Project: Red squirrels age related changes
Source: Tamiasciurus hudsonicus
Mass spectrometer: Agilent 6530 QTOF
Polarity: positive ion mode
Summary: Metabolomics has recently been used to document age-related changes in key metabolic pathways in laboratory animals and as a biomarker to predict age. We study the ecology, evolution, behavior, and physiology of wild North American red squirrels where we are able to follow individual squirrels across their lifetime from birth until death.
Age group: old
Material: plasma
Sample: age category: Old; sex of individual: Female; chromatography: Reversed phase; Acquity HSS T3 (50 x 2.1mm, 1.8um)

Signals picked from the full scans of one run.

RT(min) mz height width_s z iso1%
22.76 532.348 4.9e3 5 - -
22.76 629.438 4.8e3 5 - -
22.76 458.337 4.6e3 4 - -
22.76 860.537 4.3e3 5 1 59
22.76 806.547 4.1e3 5 - -
22.76 734.461 4.0e3 5 - -
22.76 644.395 3.9e3 3 - -
22.76 598.306 3.7e3 4 - -
22.76 809.569 3.5e3 4 - -
22.76 884.536 3.5e3 3 - -
22.76 711.442 3.3e3 3 - -
22.76 656.397 3.3e3 4 - -
22.76 568.345 3.1e3 3 - -
22.76 883.537 2.8e3 7 - -
22.77 309.240 1.5e4 3 - -
22.77 856.565 1.3e4 3 1 53
22.77 542.323 1.2e4 3 - -
22.77 718.443 1.1e4 3 1 46
22.77 376.171 1.1e4 4 1 41
22.77 263.236 9.5e3 3 - -
22.77 686.425 8.2e3 6 - -
22.77 556.366 7.8e3 3 1 42
22.77 520.341 7.2e3 8 1 42
22.77 868.560 7.2e3 3 1 56
22.77 698.436 7.2e3 3 - -
22.77 658.405 6.9e3 3 - -
22.77 828.530 6.8e3 3 1 56
22.77 648.426 6.6e3 4 - -
22.77 545.353 6.5e3 4 - -
22.77 702.435 6.2e3 4 - -
22.77 834.577 6.0e3 3 1 47
22.77 455.319 5.7e3 2 - -
22.77 443.313 5.6e3 4 - -
22.77 702.542 5.2e3 7 - -
22.77 677.452 5.1e3 4 1 65
22.77 726.439 4.6e3 3 - -
22.77 730.452 4.6e3 5 1 50
22.77 688.442 4.5e3 3 - -
22.77 772.475 4.2e3 4 - -
22.77 716.444 4.2e3 5 - -
22.77 852.538 4.0e3 8 1 80
22.77 463.338 3.6e3 5 - -
22.77 588.345 3.6e3 2 - -
22.77 570.359 3.4e3 4 - -
22.77 886.546 3.4e3 3 1 75
22.77 846.552 3.1e3 2 - -
22.77 866.528 3.1e3 6 - -
22.77 636.423 3.1e3 4 - -
22.77 882.526 3.0e3 4 - -
22.77 473.327 3.0e3 5 - -
22.77 878.550 3.0e3 6 - -
22.77 335.167 1.5e4 5 1 21
22.77 362.191 1.5e4 5 1 40
22.77 672.418 1.3e4 3 1 43
22.77 670.406 1.2e4 3 1 51
22.77 369.349 1.1e4 3 - -
22.77 704.447 8.5e3 4 - -
22.77 708.428 8.4e3 3 1 45
22.77 330.165 8.3e3 4 1 32
22.77 622.397 8.1e3 3 - -
22.77 701.548 8.0e3 7 - -
22.77 434.789 7.1e3 3 - -
22.77 770.460 5.9e3 3 - -
22.77 650.436 5.8e3 4 1 57
22.77 365.198 4.8e3 5 - -
22.77 610.403 4.7e3 4 - -
22.77 360.221 4.6e3 4 - -
22.77 445.228 4.3e3 26 - -
22.77 756.469 4.3e3 3 - -
22.77 605.442 4.2e3 3 - -
22.77 674.430 4.0e3 9 - -
22.77 631.448 4.0e3 9 1 53
22.77 686.639 3.9e3 10 - -
22.77 611.408 3.5e3 3 - -
22.77 754.454 3.4e3 3 - -
22.77 880.543 3.1e3 4 - -
22.78 325.214 1.9e4 5 - -
22.78 389.270 9.5e3 3 - -
22.78 467.310 9.0e3 4 - -
22.78 160.101 8.3e3 5 - -
22.78 316.231 6.7e3 6 1 30
22.78 341.164 6.1e3 5 - -
22.78 294.671 5.6e3 4 - -
22.78 180.614 5.1e3 5 - -
22.78 621.418 3.5e3 5 - -
22.78 832.562 3.3e3 4 - -
22.78 758.464 3.1e3 4 - -
22.78 916.701 2.9e3 3 - -
22.79 477.358 9.2e3 3 1 36
22.79 430.182 2.9e3 4 - -
22.79 297.276 2.8e3 2 - -
22.80 365.266 1.6e4 3 - -
22.80 288.233 7.9e3 3 - -
22.80 323.257 6.2e3 3 - -
22.80 366.262 3.8e3 5 - -
22.80 639.403 2.8e3 4 - -
22.81 457.347 1.6e4 2 1 37
22.81 413.325 1.2e4 3 1 29
22.81 366.194 9.1e3 3 1 34
22.81 721.519 5.1e3 3 - -
